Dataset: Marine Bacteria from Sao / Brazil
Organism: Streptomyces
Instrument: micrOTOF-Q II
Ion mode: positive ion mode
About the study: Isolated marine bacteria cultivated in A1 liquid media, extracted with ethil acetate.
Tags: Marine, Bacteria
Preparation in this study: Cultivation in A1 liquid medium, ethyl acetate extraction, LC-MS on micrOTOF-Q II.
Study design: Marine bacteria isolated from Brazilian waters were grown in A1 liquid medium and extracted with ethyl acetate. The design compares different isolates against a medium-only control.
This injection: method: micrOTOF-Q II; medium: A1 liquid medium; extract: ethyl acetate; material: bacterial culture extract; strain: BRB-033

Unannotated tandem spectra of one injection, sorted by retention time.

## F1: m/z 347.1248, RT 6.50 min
169.0760: 1.000
314.1119: 0.595
296.0945: 0.377
287.1134: 0.349
345.1459: 0.334
115.0487: 0.331
254.0858: 0.275
329.1257: 0.272
328.1107: 0.266
311.1115: 0.235
315.1078: 0.235
268.1083: 0.218
283.0983: 0.201
284.1052: 0.195
95.0479: 0.193
330.1105: 0.187
331.1308: 0.173
288.1528: 0.156

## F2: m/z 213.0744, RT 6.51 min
140.0506: 1.000
115.0551: 0.294
113.0350: 0.286
141.0510: 0.217
135.0834: 0.099
98.0586: 0.073
107.0673: 0.065
114.0922: 0.057
137.0665: 0.053
112.0330: 0.049
154.0612: 0.048
166.0576: 0.047
125.0916: 0.046
195.0689: 0.043
91.0428: 0.041
116.0669: 0.041
103.0521: 0.038
97.0035: 0.037

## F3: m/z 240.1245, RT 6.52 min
154.0660: 1.000
155.0640: 0.627
105.0653: 0.370
128.0520: 0.356
181.0782: 0.327
103.0471: 0.300
127.0519: 0.246
145.0663: 0.233
121.0590: 0.216
115.0615: 0.150
153.0586: 0.128
91.0483: 0.116
119.0597: 0.111
106.0638: 0.107
147.0955: 0.106
141.0580: 0.104
126.0421: 0.089
104.0464: 0.079

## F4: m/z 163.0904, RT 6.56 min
105.0707: 1.000
149.0487: 0.161
106.0796: 0.127
131.0621: 0.127
106.0307: 0.121
103.0517: 0.115
120.0535: 0.073

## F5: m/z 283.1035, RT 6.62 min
106.0643: 1.000
115.0518: 0.927
265.1071: 0.667
116.0515: 0.562
94.0220: 0.531
95.0540: 0.531
182.0880: 0.500
91.0493: 0.448
110.0586: 0.448
266.1500: 0.438
258.0963: 0.427
266.0752: 0.417
107.0815: 0.406
169.0708: 0.385
267.1163: 0.375
92.0430: 0.365
103.0662: 0.354
131.0712: 0.344

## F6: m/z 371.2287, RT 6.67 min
309.1088: 1.000
369.1355: 1.000
354.1521: 0.845
355.0935: 0.835
294.0989: 0.784
297.1911: 0.732
146.0304: 0.639
264.1076: 0.639
351.1076: 0.546
282.1518: 0.526
92.0513: 0.515
293.1420: 0.515
296.0997: 0.515
280.1812: 0.495
106.0623: 0.474
259.0717: 0.474
261.1332: 0.474
319.0639: 0.474

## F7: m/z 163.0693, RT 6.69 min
105.0684: 1.000
106.0768: 0.311
103.0493: 0.301
104.9439: 0.187
112.8701: 0.155
143.8413: 0.064
144.9514: 0.046

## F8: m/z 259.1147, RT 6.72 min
120.0803: 1.000
103.0521: 0.760
121.0638: 0.139
91.0523: 0.084
115.0527: 0.044

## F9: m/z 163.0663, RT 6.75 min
105.0684: 1.000
161.1106: 0.180
106.0742: 0.153
108.0192: 0.102
103.0496: 0.099
120.0845: 0.064

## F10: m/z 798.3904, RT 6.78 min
261.1232: 1.000
521.2391: 0.342
262.1264: 0.296
522.2441: 0.210
120.0787: 0.089
523.2424: 0.040

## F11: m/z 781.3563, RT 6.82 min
261.1256: 1.000
521.2375: 0.206
283.1002: 0.165
262.1281: 0.162
523.1665: 0.114
524.1711: 0.111
120.0711: 0.093
260.0712: 0.086
363.1083: 0.077
429.1194: 0.076
263.1044: 0.067
304.1290: 0.050
303.1006: 0.048
504.2574: 0.048
460.0858: 0.047
490.1863: 0.046
574.1610: 0.046
260.9977: 0.045

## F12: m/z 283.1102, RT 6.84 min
267.1227: 1.000
130.0689: 0.874
115.0557: 0.728
265.0851: 0.468
142.0570: 0.443
140.0516: 0.424
106.0412: 0.316
169.9929: 0.304
258.0254: 0.297
133.0987: 0.291
128.0609: 0.285
121.0754: 0.266
262.1115: 0.266
264.0776: 0.247
268.1267: 0.240
257.0890: 0.234
105.0743: 0.228
91.0518: 0.222

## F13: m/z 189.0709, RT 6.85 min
116.0467: 1.000
89.0344: 0.748
90.0293: 0.248
110.0604: 0.193
117.0490: 0.166
114.0308: 0.138
91.0484: 0.135
145.1297: 0.128
119.0727: 0.114
123.9479: 0.110
162.0560: 0.110
49.0647: 0.045

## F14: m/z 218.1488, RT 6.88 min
108.0422: 1.000
150.0811: 0.709
120.0443: 0.611
96.0481: 0.500
123.0631: 0.369
116.0474: 0.194
121.0452: 0.167
109.0576: 0.149
106.0398: 0.143
127.0551: 0.135
162.0726: 0.115
133.0478: 0.113
130.0386: 0.111
115.0560: 0.109
128.0568: 0.089
143.0528: 0.073
101.0301: 0.069
91.0447: 0.062

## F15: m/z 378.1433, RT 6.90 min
111.0444: 1.000
286.0229: 0.899
136.0650: 0.771
363.2897: 0.716
359.1339: 0.633
91.0470: 0.496
294.0670: 0.468
307.1188: 0.468
289.1101: 0.459
279.1426: 0.450
302.1157: 0.450
320.1128: 0.450
300.1191: 0.440
271.0903: 0.422
369.0472: 0.413
132.0604: 0.404
161.0233: 0.404
305.1286: 0.404

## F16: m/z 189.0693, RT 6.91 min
89.0350: 1.000
116.0548: 0.977
112.0721: 0.424
94.0610: 0.402
104.0461: 0.402
115.0426: 0.402
114.1135: 0.364
117.0746: 0.356
130.0195: 0.295
128.1000: 0.197
89.9821: 0.189
160.0712: 0.144
107.0431: 0.106
178.0437: 0.076
104.9366: 0.068
90.0829: 0.061

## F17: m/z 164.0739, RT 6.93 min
95.0304: 1.000
120.0442: 0.832
105.0681: 0.571
108.0454: 0.287
121.0522: 0.287
106.0673: 0.216
164.0747: 0.201
149.0489: 0.194
91.0490: 0.126
122.0578: 0.118
112.9799: 0.090
117.0532: 0.090
109.0448: 0.088
112.0316: 0.083
125.8546: 0.059
89.0364: 0.057
123.1233: 0.047
119.1302: 0.033

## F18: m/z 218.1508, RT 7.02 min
108.0433: 1.000
150.0773: 0.970
120.0426: 0.557
123.0676: 0.453
115.0579: 0.338
109.0479: 0.328
134.0724: 0.308
117.0586: 0.278
107.0576: 0.193
96.0518: 0.181
106.0392: 0.177
94.0343: 0.171
135.0641: 0.155
130.0612: 0.119
133.0535: 0.117
116.0670: 0.111
121.0427: 0.103
162.0217: 0.103

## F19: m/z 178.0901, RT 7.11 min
115.0594: 1.000
117.0526: 0.867
121.0650: 0.842
102.0435: 0.329
132.0693: 0.310
91.0482: 0.299
103.0623: 0.266
104.0491: 0.239
160.0714: 0.196
90.0401: 0.188
93.0628: 0.174
118.0561: 0.168
106.0608: 0.155
105.0277: 0.141
133.0772: 0.141
113.0351: 0.139
138.0889: 0.128
150.0960: 0.128

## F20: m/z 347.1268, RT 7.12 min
112.0733: 1.000
287.1078: 0.854
345.1285: 0.854
330.0937: 0.724
331.0916: 0.724
118.0605: 0.672
301.1132: 0.638
283.1140: 0.543
284.1083: 0.526
120.0697: 0.517
302.1344: 0.517
131.0484: 0.491
122.0880: 0.483
288.1105: 0.448
311.0953: 0.448
151.0484: 0.431
130.0637: 0.422
314.1847: 0.422

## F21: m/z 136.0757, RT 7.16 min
92.0487: 1.000
91.2518: 0.344
90.9059: 0.278

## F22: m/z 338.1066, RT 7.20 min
261.1239: 1.000
120.0807: 0.276
262.1259: 0.135
103.0527: 0.070
114.0542: 0.056

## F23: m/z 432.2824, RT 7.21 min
415.2546: 1.000
261.1268: 0.715
396.1480: 0.322
262.1283: 0.300
371.2293: 0.277
292.1101: 0.273
329.1329: 0.251
105.0670: 0.243
291.1197: 0.229
416.2562: 0.217
401.0963: 0.214
298.1289: 0.210
301.0800: 0.206
125.0778: 0.198
333.0536: 0.191
268.1017: 0.180
110.0939: 0.176
378.1285: 0.176

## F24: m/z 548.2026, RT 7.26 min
261.1227: 1.000
286.1121: 0.474
288.1117: 0.361
287.1234: 0.359
262.1196: 0.309
283.1012: 0.291
284.1082: 0.260
291.1047: 0.225
120.0574: 0.206
533.1509: 0.179
333.0594: 0.173
358.1287: 0.171
310.1095: 0.148
97.0272: 0.146
290.1293: 0.146
273.1190: 0.132
307.0947: 0.122
530.2072: 0.122

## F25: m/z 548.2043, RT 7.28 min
288.0764: 1.000
261.1222: 0.460
120.0699: 0.439
284.1043: 0.372
285.0996: 0.326
546.1840: 0.305
329.1084: 0.284
333.0625: 0.276
286.1189: 0.238
287.0868: 0.238
289.1011: 0.235
262.1231: 0.222
362.1512: 0.220
269.0876: 0.209
298.0966: 0.202
291.0432: 0.194
290.1319: 0.191
318.0419: 0.176

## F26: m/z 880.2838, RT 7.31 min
361.0383: 1.000
333.0587: 0.562
639.1831: 0.380
348.0376: 0.347
576.1511: 0.331
363.0437: 0.306
575.1579: 0.236
455.1386: 0.223
360.0649: 0.219
577.1537: 0.186
378.0580: 0.182
594.1768: 0.182
296.0992: 0.174
425.1559: 0.174
286.0389: 0.169
320.0456: 0.169
364.1293: 0.165
611.2108: 0.165

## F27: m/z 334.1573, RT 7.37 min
334.1542: 1.000
275.1162: 0.621
276.1180: 0.146
105.0515: 0.048
315.1193: 0.047
318.1464: 0.044
261.0965: 0.043
317.0773: 0.043
103.0495: 0.041
332.1853: 0.040
131.0489: 0.036
314.1165: 0.035
115.0534: 0.030
298.1197: 0.029
120.0799: 0.028
152.9595: 0.026
295.1043: 0.025
184.0944: 0.024

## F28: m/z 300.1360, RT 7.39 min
282.1265: 1.000
283.1118: 0.548
300.1342: 0.439
130.0658: 0.240
132.0432: 0.095
120.0777: 0.080
284.1123: 0.055
139.0884: 0.046
272.1405: 0.042
261.1217: 0.041
167.0820: 0.036
128.0462: 0.035
254.1360: 0.035
131.0626: 0.034

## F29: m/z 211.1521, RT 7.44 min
114.0905: 1.000
98.0550: 0.650
138.1259: 0.321
154.0774: 0.223
94.0615: 0.201
112.0274: 0.196
115.0548: 0.193
135.0920: 0.128
163.1227: 0.126
155.1555: 0.125
97.0560: 0.118
153.0641: 0.095
183.1514: 0.093
149.1063: 0.092
125.0730: 0.086
121.0920: 0.084
91.0510: 0.076
108.0736: 0.075

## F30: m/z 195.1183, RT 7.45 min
149.1091: 1.000
123.0904: 0.940
121.0755: 0.640
107.0601: 0.486
122.0815: 0.486
108.0666: 0.239
95.0577: 0.170
135.0930: 0.133
96.0695: 0.120
124.0938: 0.108
133.0806: 0.094
94.0594: 0.082
177.1026: 0.080
150.1106: 0.080
195.1188: 0.064
109.0737: 0.062
106.0638: 0.055
125.0636: 0.046

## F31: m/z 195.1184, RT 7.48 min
121.0745: 1.000
149.1081: 0.993
123.0906: 0.987
107.0576: 0.709
122.0810: 0.665
135.0904: 0.319
108.0721: 0.247
95.0569: 0.190
94.0614: 0.124
133.0778: 0.104
120.0631: 0.101
96.0651: 0.097
136.0923: 0.090
150.1122: 0.089
125.0693: 0.081
106.0584: 0.072
177.1040: 0.071
119.0615: 0.065

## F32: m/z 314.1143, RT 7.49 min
283.1080: 1.000
298.1207: 0.335
297.1263: 0.302
284.1164: 0.231
296.1064: 0.176
125.0693: 0.149
120.0403: 0.122
91.0472: 0.110
118.0569: 0.104
115.0465: 0.102
123.0633: 0.100
116.0478: 0.099
130.0612: 0.077
146.0317: 0.076
132.0589: 0.071
151.0453: 0.071
288.1122: 0.070
169.0813: 0.060

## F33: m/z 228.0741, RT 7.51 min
115.0542: 1.000
116.0475: 0.182
105.0320: 0.131
91.0534: 0.123
117.0547: 0.122
155.0680: 0.117
106.0567: 0.093
128.0558: 0.093
129.0676: 0.090
124.0310: 0.084
140.0441: 0.064
154.0577: 0.063
170.0668: 0.058
200.0822: 0.057
103.0609: 0.055
125.0689: 0.055
199.0630: 0.050
114.0573: 0.048

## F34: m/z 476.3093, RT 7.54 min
459.2774: 1.000
460.2600: 0.438
300.1346: 0.383
476.3098: 0.315
415.2634: 0.298
301.1378: 0.248
474.1925: 0.248
343.1455: 0.240
270.0850: 0.182
377.1310: 0.180
298.0779: 0.172
356.0882: 0.167
347.1107: 0.165
416.1349: 0.165
133.0830: 0.157
371.2394: 0.157
391.1562: 0.157
415.1489: 0.155

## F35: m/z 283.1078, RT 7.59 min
267.1101: 1.000
130.0624: 0.271
106.0576: 0.176
105.0355: 0.147
265.0950: 0.129
109.0449: 0.113
268.1320: 0.113
119.0733: 0.111
163.0545: 0.111
266.0390: 0.111
126.0547: 0.108
255.1400: 0.108
131.0619: 0.102
140.0480: 0.099
183.1362: 0.095
109.1129: 0.090
121.0238: 0.090
135.1070: 0.090

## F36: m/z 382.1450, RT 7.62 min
261.0858: 1.000
107.0497: 0.567
364.1237: 0.238
121.0567: 0.220
355.1552: 0.206
321.0966: 0.190
380.1414: 0.141
365.1305: 0.134
347.1645: 0.129
132.0750: 0.125
343.1119: 0.120
345.2013: 0.120
172.1462: 0.118
366.1248: 0.113
137.0982: 0.111
279.9810: 0.109
315.9988: 0.104
136.1248: 0.102

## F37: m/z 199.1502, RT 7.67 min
126.1227: 1.000
107.0421: 0.172
123.1132: 0.122
108.0884: 0.117
155.1119: 0.104
100.0721: 0.097
110.0513: 0.090
104.0512: 0.083
114.0592: 0.083
115.0582: 0.077
112.0413: 0.061
128.9018: 0.061
91.0493: 0.059
105.0731: 0.059
154.1145: 0.056
179.0310: 0.038
141.9691: 0.034

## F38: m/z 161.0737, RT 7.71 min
117.0413: 1.000
120.0423: 0.975
94.0403: 0.950
104.0490: 0.925
132.0775: 0.900
109.0452: 0.700
119.8729: 0.475
109.1231: 0.325

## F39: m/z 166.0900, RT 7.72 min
105.0639: 1.000
98.0935: 0.359
94.0682: 0.324
97.0743: 0.283
122.0780: 0.276
95.0579: 0.269
137.1050: 0.269
149.1100: 0.269
107.0523: 0.241
103.0551: 0.200
105.0061: 0.062
93.0578: 0.048

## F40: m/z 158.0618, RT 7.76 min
103.0529: 1.000
98.0986: 0.439
116.0500: 0.408
102.9685: 0.143

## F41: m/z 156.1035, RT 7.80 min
130.0603: 1.000
121.1022: 0.567
128.0513: 0.467
131.8625: 0.144

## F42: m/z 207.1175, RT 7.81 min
115.0527: 1.000
148.0865: 0.928
104.0457: 0.824
103.0545: 0.776
106.0629: 0.720
127.0813: 0.664
123.0970: 0.608
120.0817: 0.600
116.0571: 0.520
98.0508: 0.448
102.0439: 0.384
110.0523: 0.384
91.0478: 0.352
146.0682: 0.344
105.0720: 0.336
132.0780: 0.296
107.0689: 0.288
117.0621: 0.288

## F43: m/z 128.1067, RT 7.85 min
97.7062: 1.000

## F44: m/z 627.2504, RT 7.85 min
372.1074: 1.000
417.1094: 0.604
493.2033: 0.523
373.1215: 0.366
300.1247: 0.274
324.1013: 0.266
413.1418: 0.254
283.0714: 0.230
418.1045: 0.226
492.2135: 0.221
322.1008: 0.214
301.0909: 0.183
347.0648: 0.181
311.1041: 0.164
316.1248: 0.139
404.1031: 0.137
332.1431: 0.133
408.1273: 0.133

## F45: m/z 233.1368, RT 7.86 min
130.0657: 1.000
103.0505: 0.641
104.0471: 0.218
133.0654: 0.156
106.0652: 0.141
101.0209: 0.139
121.0531: 0.099
97.0223: 0.097
135.0917: 0.097
98.0924: 0.091
149.1029: 0.080
105.0668: 0.078
106.0189: 0.078
115.0490: 0.076
162.0506: 0.074
107.0582: 0.071
114.0545: 0.071
148.0873: 0.071

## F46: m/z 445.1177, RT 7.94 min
105.0317: 1.000
312.1443: 0.663
120.0448: 0.294
99.0368: 0.263
136.0587: 0.263
313.1567: 0.246
427.1104: 0.200
125.0197: 0.156
114.0891: 0.149
411.1101: 0.141
299.0892: 0.139
314.1236: 0.136
327.0902: 0.135
141.0525: 0.124
337.1068: 0.122
274.1015: 0.111
315.1315: 0.104
418.1140: 0.104

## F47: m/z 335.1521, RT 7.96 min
335.1497: 1.000
275.1051: 0.162
154.0618: 0.085
300.1788: 0.063
318.1879: 0.062
148.0814: 0.039
316.1220: 0.038
274.0680: 0.037
317.1077: 0.036
318.0987: 0.035
129.0897: 0.033
125.0728: 0.032
300.0984: 0.032
333.1472: 0.031
301.0487: 0.028
140.0853: 0.026
115.0695: 0.026
267.1295: 0.025

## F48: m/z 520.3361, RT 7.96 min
503.3112: 1.000
299.0988: 0.397
350.1093: 0.349
290.0764: 0.297
300.1204: 0.271
518.2210: 0.266
415.2339: 0.257
345.1206: 0.249
445.1345: 0.249
296.1061: 0.246
459.2699: 0.240
348.1039: 0.214
285.1419: 0.203
277.1176: 0.200
323.0985: 0.197
388.1587: 0.191
279.0703: 0.186
346.0938: 0.186

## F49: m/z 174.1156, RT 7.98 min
130.0640: 1.000
104.0483: 0.944
129.0499: 0.320
120.0339: 0.298
113.9574: 0.253
86.0903: 0.242
146.0993: 0.242
113.0314: 0.230
118.0612: 0.225
91.0483: 0.202
96.0340: 0.197
102.0291: 0.197
103.0537: 0.180

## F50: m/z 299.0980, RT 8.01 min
282.1205: 1.000
283.1085: 0.358
130.0631: 0.169
132.0468: 0.137
267.1345: 0.129
128.0465: 0.105
108.0380: 0.102
146.0856: 0.100
253.0618: 0.100
273.1564: 0.096
131.0636: 0.094
103.0504: 0.078
280.1283: 0.077
272.1342: 0.076
95.0784: 0.073
109.0605: 0.066
118.0630: 0.065
116.0511: 0.062

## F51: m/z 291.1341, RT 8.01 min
91.0489: 1.000
136.0708: 0.321
273.1073: 0.285
119.0529: 0.249
105.0711: 0.233
274.1163: 0.224
169.0776: 0.212
117.0554: 0.176
116.0447: 0.173
111.0892: 0.164
250.1422: 0.164
134.0535: 0.158
263.1064: 0.151
115.1250: 0.136
107.0489: 0.130
118.0635: 0.130
212.1487: 0.124
130.0579: 0.121

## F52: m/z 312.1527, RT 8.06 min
312.1517: 1.000
310.1297: 0.514
283.0930: 0.305
268.1054: 0.302
297.1168: 0.291
266.1267: 0.270
293.1207: 0.238
105.0292: 0.220
277.0227: 0.220
269.0925: 0.216
281.0758: 0.206
93.0519: 0.170
294.0852: 0.170
296.1170: 0.163
274.0986: 0.152
284.1503: 0.149
149.0132: 0.145
285.1556: 0.145

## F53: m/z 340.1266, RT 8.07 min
340.1243: 1.000
338.1958: 0.459
322.0880: 0.411
321.1167: 0.401
311.1477: 0.382
269.1303: 0.353
280.1079: 0.353
261.1216: 0.333
278.1092: 0.333
322.2252: 0.309
94.0520: 0.275
121.0718: 0.256
279.0925: 0.251
147.0229: 0.237
110.0291: 0.232
118.0711: 0.232
157.0486: 0.232
298.1034: 0.232

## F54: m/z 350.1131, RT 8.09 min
307.1353: 1.000
333.1187: 0.566
348.1602: 0.561
332.1241: 0.516
294.0853: 0.357
289.1528: 0.312
291.0849: 0.294
278.1369: 0.285
275.0769: 0.281
259.1074: 0.276
331.1105: 0.249
97.0212: 0.235
284.1417: 0.235
91.0488: 0.231
111.0245: 0.231
308.1884: 0.222
108.0373: 0.217
274.0355: 0.217

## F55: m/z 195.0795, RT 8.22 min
116.1295: 1.000
108.0413: 0.788
94.0595: 0.525
106.0753: 0.505
154.0861: 0.455
91.0459: 0.424
95.0074: 0.394
117.0557: 0.394
132.0435: 0.384
124.0352: 0.364
125.0682: 0.364
95.0594: 0.354
93.0666: 0.333
134.0562: 0.333
105.0672: 0.323
135.0842: 0.313
121.0442: 0.273
96.0622: 0.252

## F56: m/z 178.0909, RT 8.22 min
121.0638: 1.000
94.0605: 0.861
117.0492: 0.738
130.0587: 0.558
95.0383: 0.475
104.0464: 0.451
91.0530: 0.402
114.0453: 0.394
133.0436: 0.385
100.0690: 0.344
102.0928: 0.344
120.0433: 0.344
157.1096: 0.328
173.2233: 0.320
136.0711: 0.312
135.0944: 0.295
110.1251: 0.271
116.0711: 0.271

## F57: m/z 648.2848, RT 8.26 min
439.1542: 1.000
438.1440: 0.782
456.1520: 0.222
480.1726: 0.219
440.1552: 0.199
479.1761: 0.177
436.1422: 0.175
378.1118: 0.110
437.1632: 0.092
421.1467: 0.083
481.1765: 0.079
386.1379: 0.078
457.1523: 0.069
454.1577: 0.066
283.0745: 0.062
332.1276: 0.061
324.0888: 0.057
462.1646: 0.057

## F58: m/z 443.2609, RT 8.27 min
274.1523: 1.000
233.1312: 0.645
427.1633: 0.545
441.2208: 0.494
118.0604: 0.448
425.1713: 0.423
286.1139: 0.326
366.1172: 0.310
282.0933: 0.274
402.1717: 0.255
346.1785: 0.252
120.0877: 0.242
289.1108: 0.232
302.1129: 0.216
348.1001: 0.216
314.1147: 0.210
323.1333: 0.200
388.1238: 0.200

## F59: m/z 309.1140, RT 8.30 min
291.0804: 1.000
292.0825: 0.337
273.0680: 0.281
307.1225: 0.254
283.0771: 0.183
276.0864: 0.144
293.1264: 0.131
267.1120: 0.112
130.0622: 0.107
146.0716: 0.100
274.0749: 0.098
266.0811: 0.088
106.0718: 0.076
114.0609: 0.069
103.0486: 0.068
120.0848: 0.068
126.0613: 0.068
265.0921: 0.068

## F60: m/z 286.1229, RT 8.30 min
125.0698: 1.000
267.1176: 0.321
286.1195: 0.273
120.0432: 0.187
98.0583: 0.125
132.0488: 0.115
114.0891: 0.075
153.0634: 0.069
195.0797: 0.066
130.0687: 0.061
110.0598: 0.054
284.0988: 0.054
146.0569: 0.050
92.0382: 0.046
270.0858: 0.044
115.0593: 0.042
268.1002: 0.042
269.0613: 0.037
